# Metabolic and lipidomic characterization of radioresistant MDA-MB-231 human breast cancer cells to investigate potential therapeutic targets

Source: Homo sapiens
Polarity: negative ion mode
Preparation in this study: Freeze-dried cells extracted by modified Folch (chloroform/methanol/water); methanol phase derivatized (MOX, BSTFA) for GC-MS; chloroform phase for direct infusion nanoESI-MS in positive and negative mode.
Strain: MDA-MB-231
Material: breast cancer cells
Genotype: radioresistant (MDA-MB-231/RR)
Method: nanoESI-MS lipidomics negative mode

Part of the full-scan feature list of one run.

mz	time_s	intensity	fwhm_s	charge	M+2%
746.6	109	3.0e3	2	-	-
1054.4	109	2.5e3	1	-	-
718.6	110	5.3e3	6	-	-
615.0	110	3.3e3	8	-	-
807.9	110	6.4e3	3	1	-
509.0	110	5.6e3	11	-	-
766.5	110	3.7e3	7	-	-
887.2	110	3.3e3	1	-	-
758.9	110	3.1e3	1	-	-
722.6	110	4.2e3	4	1	-
806.4	110	3.7e3	5	-	-
1040.6	110	3.3e3	7	1	-
886.6	110	6.0e3	7	-	-
582.1	110	4.9e3	3	-	-
749.5	110	3.6e3	9	-	-
762.3	110	3.4e3	12	1	-
578.9	110	3.4e3	9	-	-
604.6	110	2.6e3	6	-	-
789.4	110	6.2e3	10	-	-
606.6	110	5.7e3	7	-	-
759.5	110	5.2e3	5	-	-
642.1	110	2.6e3	5	-	-
838.4	110	2.5e3	4	-	-
887.6	110	5.6e3	6	-	-
861.7	110	3.1e3	8	-	-
1041.9	110	2.8e3	2	-	-
835.4	110	4.1e3	2	-	-
719.6	110	4.1e3	11	-	-
579.1	110	3.6e3	10	-	-
617.8	110	3.3e3	3	-	-
591.8	110	3.2e3	1	-	-
883.5	110	3.0e3	2	-	-
533.1	110	2.9e3	9	-	-
600.8	110	2.7e3	9	-	-
863.6	110	5.0e3	4	1	-
509.3	110	4.2e3	1	-	-
539.5	110	3.7e3	1	-	-
774.5	110	3.6e3	4	-	-
819.4	110	3.4e3	3	1	-
816.2	110	3.1e3	5	-	-
